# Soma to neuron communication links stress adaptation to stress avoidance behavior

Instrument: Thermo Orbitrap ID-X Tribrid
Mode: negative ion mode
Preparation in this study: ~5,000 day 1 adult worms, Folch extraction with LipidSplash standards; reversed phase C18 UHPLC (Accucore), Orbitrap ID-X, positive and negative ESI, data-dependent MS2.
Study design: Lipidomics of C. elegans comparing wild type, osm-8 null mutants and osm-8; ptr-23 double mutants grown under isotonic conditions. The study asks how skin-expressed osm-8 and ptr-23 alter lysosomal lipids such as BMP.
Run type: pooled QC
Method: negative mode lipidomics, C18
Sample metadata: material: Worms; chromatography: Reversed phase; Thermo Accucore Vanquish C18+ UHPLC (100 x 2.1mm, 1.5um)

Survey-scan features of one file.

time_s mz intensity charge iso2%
268 563.2708 4.3e4 - -
269 546.3173 2.6e5 - -
269 894.5487 2.6e5 1 -
269 918.5483 2.3e5 1 -
269 432.3327 1.5e5 - -
269 549.2913 7.5e4 - -
269 784.4759 7.3e4 - -
269 531.3171 5.7e4 - -
269 273.1706 5.6e4 - -
269 914.5737 5.2e4 - -
269 290.1324 4.9e4 - -
271 493.2473 1.8e5 - -
271 644.3927 1.5e5 - -
271 433.2260 8.6e4 - -
271 309.1705 6.1e4 - -
271 491.2130 5.3e4 - -
271 831.5210 5.3e4 - -
271 824.5069 5.0e4 - -
271 383.2069 5.0e4 - -
271 315.2175 4.6e4 - -
271 397.2955 4.5e4 - -
271 924.5593 4.4e4 - -
272 293.0700 1.3e5 - -
272 465.1983 1.1e5 - -
272 860.5642 8.3e4 1 -
272 418.3252 5.2e4 - -
274 367.2275 1.7e5 - -
274 798.4913 7.9e4 - -
274 391.2334 7.4e4 - -
274 375.2383 5.4e4 - -
274 551.4676 5.0e4 - -
274 813.4709 4.3e4 - -
275 548.3330 2.4e5 - -
275 398.3272 1.9e5 - -
275 409.3683 9.8e4 - -
275 876.5604 9.4e4 1 -
275 643.1556 9.4e4 1 -
275 523.4729 8.5e4 - -
275 327.2904 7.4e4 - -
275 868.5333 7.1e4 - -
275 829.5053 5.6e4 - -
275 432.2317 5.5e4 - -
275 359.2435 5.4e4 - -
275 754.4520 5.1e4 - -
275 483.3321 5.0e4 - -
275 427.3426 5.0e4 - -
275 815.4890 4.8e4 - -
275 800.5072 4.5e4 - -
275 515.2494 4.5e4 - -
275 371.1343 4.3e4 - -
277 431.2385 1.5e5 - -
277 900.5380 1.1e5 - -
277 842.5175 9.9e4 - -
277 604.3624 8.6e4 - -
277 419.2646 6.7e4 - -
277 595.4940 5.2e4 - -
277 507.2807 4.3e4 - -
278 577.2327 2.3e5 - -
278 403.3061 1.8e5 - -
278 497.4207 1.3e5 1 -
278 912.5592 1.1e5 1 -
278 499.3635 7.4e4 - -
278 501.2336 6.2e4 - -
278 388.2054 5.5e4 - -
278 298.2831 5.3e4 - -
278 882.5489 5.3e4 - -
281 943.3729 3.7e5 1 -
281 297.0469 1.5e5 - -
281 314.0775 7.9e4 - -
281 315.0753 6.4e4 - -
283 515.1261 1.7e5 - -
283 454.3979 7.3e4 - -
283 590.3825 5.1e4 - -
283 501.3065 5.0e4 - -
284 303.2327 3.2e5 1 -
286 435.1511 1.5e5 - -
286 742.4435 1.0e5 - -
286 369.3369 8.6e4 - -
286 331.2639 6.8e4 - -
286 774.4915 6.4e4 - -
287 876.5380 8.7e4 - -
287 513.4156 6.8e4 - -
287 524.2765 6.0e4 - -
289 503.2135 2.0e5 - -
289 856.5331 1.6e5 1 -
289 427.1967 1.1e5 - -
289 353.1602 7.6e4 - -
289 811.4956 6.0e4 - -
289 487.2180 6.0e4 - -
291 345.1551 3.2e5 - -
291 496.1737 2.5e5 - -
291 916.5310 2.2e5 - -
291 401.2176 1.8e5 - -
291 445.2075 1.7e5 - -
291 429.2125 1.7e5 - -
291 341.2330 1.6e5 - -
291 319.1760 1.4e5 - -
291 271.0822 1.3e5 - -
291 399.2383 1.3e5 - -
291 547.3123 1.2e5 - -
291 832.5335 1.1e5 - -
291 403.1606 1.0e5 - -
291 274.1377 1.0e5 - -
291 385.2227 1.0e5 - -
291 297.1706 8.9e4 - -
291 521.2598 8.4e4 - -
291 812.5070 8.1e4 - -
291 357.2642 8.0e4 - -
291 397.1863 7.4e4 - -
291 441.2489 6.9e4 - -
291 295.2277 6.0e4 - -
291 772.4760 5.8e4 - -
291 305.0230 5.3e4 - -
291 755.4643 5.3e4 - -
292 419.2386 3.2e5 - -
292 453.3945 3.2e5 - -
292 415.1969 2.1e5 - -
292 303.1083 2.0e5 - -
292 357.1550 2.0e5 - -
292 433.1123 2.0e5 - -
292 475.2543 1.9e5 - -
292 533.4547 1.8e5 - -
292 484.2128 1.8e5 - -
292 285.0979 1.8e5 - -
292 449.2388 1.7e5 - -
292 413.2203 1.7e5 - -
292 405.2125 1.6e5 - -
292 347.1343 1.6e5 - -
292 890.5753 1.4e5 1 -
292 299.2225 1.3e5 - -
292 417.1764 1.3e5 - -
292 828.5020 1.2e5 - -
292 315.1083 1.2e5 - -
292 452.1769 1.1e5 - -
292 830.5177 1.1e5 - -
292 571.3847 1.0e5 - -
292 335.1709 1.0e5 - -
292 334.1587 1.0e5 - -
292 453.2338 9.8e4 - -
292 391.1605 9.7e4 - -
292 448.2267 9.6e4 - -
292 493.4257 9.5e4 - -
292 457.2080 9.5e4 - -
292 327.1083 8.9e4 - -
292 289.0928 8.5e4 - -
292 427.2332 8.2e4 - -
292 305.1239 7.9e4 - -
292 421.2439 7.4e4 - -
292 300.1530 6.9e4 - -
292 347.2071 6.7e4 - -
292 355.2485 6.7e4 - -
292 403.2697 6.5e4 - -
292 393.1761 5.6e4 - -
294 287.1134 3.1e5 1 -
294 431.1926 3.1e5 1 -
294 430.1129 2.1e5 - -
294 317.1239 2.0e5 - -
294 581.1911 1.9e5 - -
294 311.1861 1.9e5 - -
294 385.1863 1.8e5 - -
294 363.2020 1.8e5 - -
294 260.1217 1.6e5 - -
294 421.2074 1.5e5 - -
294 435.3143 1.4e5 - -
294 273.1707 1.4e5 - -
294 413.1812 1.1e5 - -
294 501.2698 1.1e5 - -
294 517.2285 9.5e4 - -
294 301.0928 8.6e4 - -
294 942.5695 8.4e4 - -
294 425.2905 8.3e4 - -
294 419.1794 7.9e4 - -
294 559.3122 7.8e4 - -
294 483.3324 7.8e4 - -
294 316.1481 7.7e4 - -
294 349.1864 6.6e4 - -
294 413.2904 6.5e4 - -
294 854.5174 6.4e4 - -
294 523.2753 5.8e4 - -
294 441.2854 5.8e4 - -
295 577.2327 2.9e5 1 -
295 537.4884 2.6e5 - -
295 275.1136 2.4e5 - -
295 305.1604 1.6e5 - -
295 461.2024 1.5e5 - -
295 277.1292 1.1e5 - -
295 393.2126 8.0e4 - -
295 491.2858 7.2e4 - -
295 284.1218 5.4e4 - -
295 339.2174 4.6e4 - -
297 489.3428 3.3e5 - -
297 491.3587 2.5e5 - -
297 288.2922 1.7e5 - -
297 920.5645 1.4e5 1 -
297 319.1397 1.3e5 - -
297 810.4914 1.3e5 - -
297 401.2539 8.1e4 - -
297 492.3174 8.1e4 - -
298 445.2543 2.5e5 - -
298 461.3299 1.6e5 - -
298 510.2286 8.7e4 - -
298 591.3022 7.4e4 - -
298 846.5488 7.1e4 - -
298 376.1691 5.2e4 - -
298 401.2906 4.9e4 - -
300 858.5488 1.5e5 - -
300 399.3111 9.9e4 - -
300 458.2083 7.9e4 - -
300 355.1394 6.9e4 - -
300 388.2054 6.0e4 - -
300 411.3475 5.9e4 - -
300 341.1236 5.0e4 - -
300 369.2279 4.5e4 - -
301 478.3298 4.1e5 1 -
301 874.5792 9.5e4 - -
301 439.3788 6.5e4 - -
301 467.4102 5.9e4 - -
301 487.2908 5.6e4 - -
303 788.5072 1.1e5 - -
303 772.5122 7.0e4 - -
303 509.1697 6.0e4 - -
304 762.4916 5.5e4 - -
304 892.5328 5.5e4 - -
306 341.3057 1.1e5 - -
307 480.3456 2.7e5 - -
307 872.5646 1.9e5 1 -
307 381.2067 9.2e4 - -
307 298.2467 6.8e4 - -
310 882.5489 2.6e5 1 -
310 834.5493 1.0e5 1 -
310 255.2240 5.1e4 - -
310 903.5568 4.4e4 - -
310 866.5543 4.3e4 - -
312 697.3590 1.5e5 1 -
312 551.4677 5.6e4 - -
312 943.5734 5.2e4 - -
312 577.2860 4.4e4 - -
313 389.2668 1.6e5 - -
313 325.2746 1.3e5 - -
313 773.5158 5.0e4 - -
315 519.2447 1.0e5 1 -
315 510.3794 9.6e4 - -
315 918.5485 9.0e4 1 -
315 902.5536 6.7e4 - -
315 389.2903 5.4e4 - -
315 926.5746 4.9e4 - -
316 744.4816 7.4e4 - -
318 297.2796 1.8e5 1 -
318 269.2581 8.8e4 - -
318 559.4574 7.4e4 - -
318 922.5791 4.7e4 - -
320 842.5169 5.5e4 - -
320 854.5540 5.4e4 - -
320 305.0229 5.1e4 - -
320 467.3737 4.5e4 - -
321 627.5566 3.3e5 - -
321 770.4970 1.4e5 1 -
321 776.5073 5.9e4 - -
321 814.5228 5.0e4 - -
323 393.2774 3.2e5 - -
323 403.3061 1.5e5 - -
323 613.5408 1.3e5 - -
323 479.3374 1.2e5 - -
323 395.2740 9.0e4 - -
323 895.5527 5.1e4 - -
323 643.1555 4.8e4 - -
323 437.2388 4.4e4 - -
324 641.5723 1.3e5 - -
324 443.3374 7.8e4 - -
326 507.2448 1.1e5 - -
327 870.5489 9.2e4 1 -
327 884.5644 8.9e4 1 -
329 760.5128 5.4e4 - -
330 856.5118 3.3e5 1 -
330 311.2590 5.9e4 - -
330 978.5676 4.9e4 - -
330 549.2548 4.4e4 - -
330 499.2908 4.3e4 - -
330 529.3014 4.3e4 - -
332 351.2513 2.1e5 1 -
332 878.5538 1.4e5 1 -
332 880.5694 1.1e5 1 -
332 333.2797 9.2e4 - -
332 844.5122 7.2e4 - -
332 411.3112 5.2e4 - -
333 413.3268 4.0e5 1 -
333 559.4576 1.9e5 - -
333 425.3057 1.8e5 1 -
333 254.2204 4.9e4 - -
335 377.2668 1.5e5 - -
335 727.4336 6.8e4 - -
336 860.5643 3.2e5 1 -
336 844.5695 5.5e4 - -
338 856.5336 1.5e5 1 -
339 313.0783 2.0e5 - -
339 577.2328 2.0e5 1 -
339 894.5489 1.4e5 1 -
339 297.0469 6.3e4 - -
341 768.4811 1.1e5 1 -
342 447.1867 5.0e4 - -
342 283.2508 4.8e4 - -
344 832.5123 4.1e5 1 15
344 794.4967 2.5e5 1 -
344 395.3526 2.1e5 1 -
344 283.2741 1.0e5 - -
344 283.2561 8.5e4 - -
344 842.5539 7.4e4 1 -
344 882.5502 5.4e4 1 -
345 397.3682 8.1e4 - -
345 882.5826 4.5e4 - -
347 898.5797 1.8e5 1 -
347 776.4866 8.8e4 - -
347 778.5010 5.8e4 - -
347 503.2131 5.6e4 - -
347 499.2545 5.0e4 - -
348 295.2522 2.4e5 - -
348 820.5122 5.7e4 - -
348 419.2645 5.7e4 - -
348 299.0060 5.6e4 - -
348 840.5386 5.3e4 - -
348 885.5676 5.1e4 - -
348 415.2696 4.9e4 - -
348 441.2495 4.7e4 - -
350 459.2700 2.0e5 - -
350 758.4974 1.5e5 1 -
350 579.5355 1.5e5 - -
350 475.3457 1.2e5 - -
350 288.9980 9.0e4 - -
350 886.5791 8.3e4 - -
350 459.1868 6.4e4 - -
350 816.5383 5.9e4 - -
350 539.4676 5.9e4 - -
350 519.3171 5.8e4 - -
350 415.3060 5.6e4 - -
350 471.2594 5.3e4 - -
350 491.2129 5.1e4 - -
350 416.0216 4.5e4 - -
351 509.1700 2.0e5 1 -
351 541.4468 1.3e5 - -
351 569.1912 1.1e5 - -
351 810.4917 9.8e4 - -
351 882.5268 8.1e4 - -
351 545.2599 6.0e4 - -
351 452.1769 5.6e4 - -
351 481.2288 5.0e4 - -
351 310.2022 4.8e4 - -
351 393.1762 4.7e4 - -
353 862.5792 7.0e4 - -
353 290.1324 5.3e4 - -
353 281.1029 4.4e4 - -
355 355.2122 6.3e4 - -
356 789.4699 1.3e5 - -
356 434.2109 4.9e4 - -
358 874.5801 3.7e5 1 -
358 952.5302 6.8e4 - -
359 748.5183 2.4e5 1 -
359 531.2443 5.3e4 - -
361 924.5594 9.4e4 - -
361 367.2850 4.8e4 - -
361 535.3120 4.7e4 - -
362 525.2500 4.1e5 1 19
362 506.2426 2.5e5 1 -
362 487.4362 1.1e5 - -
362 466.4342 7.4e4 - -
362 353.1965 5.2e4 - -
362 402.2209 4.6e4 - -
364 479.2236 2.5e5 1 44
364 427.2144 2.3e5 - -
364 727.5182 2.3e5 1 -
364 359.1521 2.0e5 - -
364 887.5003 1.9e5 - -
364 888.5028 1.7e5 - -
364 565.2845 1.5e5 - -
364 503.2682 9.9e4 - -
364 557.2400 9.5e4 - -
364 858.5833 5.9e4 - -
364 346.2594 4.7e4 - -
364 387.2747 4.4e4 - -
364 430.2157 4.4e4 - -
365 940.5304 2.8e5 1 23
365 443.2309 1.5e5 - -
365 589.3050 1.0e5 - -
365 861.5020 7.9e4 1 -
365 431.3375 6.3e4 - -
365 543.2807 5.3e4 - -
365 369.2279 5.1e4 - -
365 1022.5336 4.8e4 - -
365 591.3383 4.6e4 - -
365 778.5021 4.6e4 - -
365 760.5119 4.5e4 - -
367 782.4964 1.9e5 1 -
367 369.3006 1.8e5 1 -
367 383.3161 7.8e4 - -
367 844.5119 6.2e4 - -
367 290.1324 4.6e4 - -
367 292.1916 4.6e4 - -
368 465.4309 2.0e5 - -
368 882.5488 1.7e5 1 -
368 815.4857 1.1e5 1 -
368 495.4414 9.9e4 - -
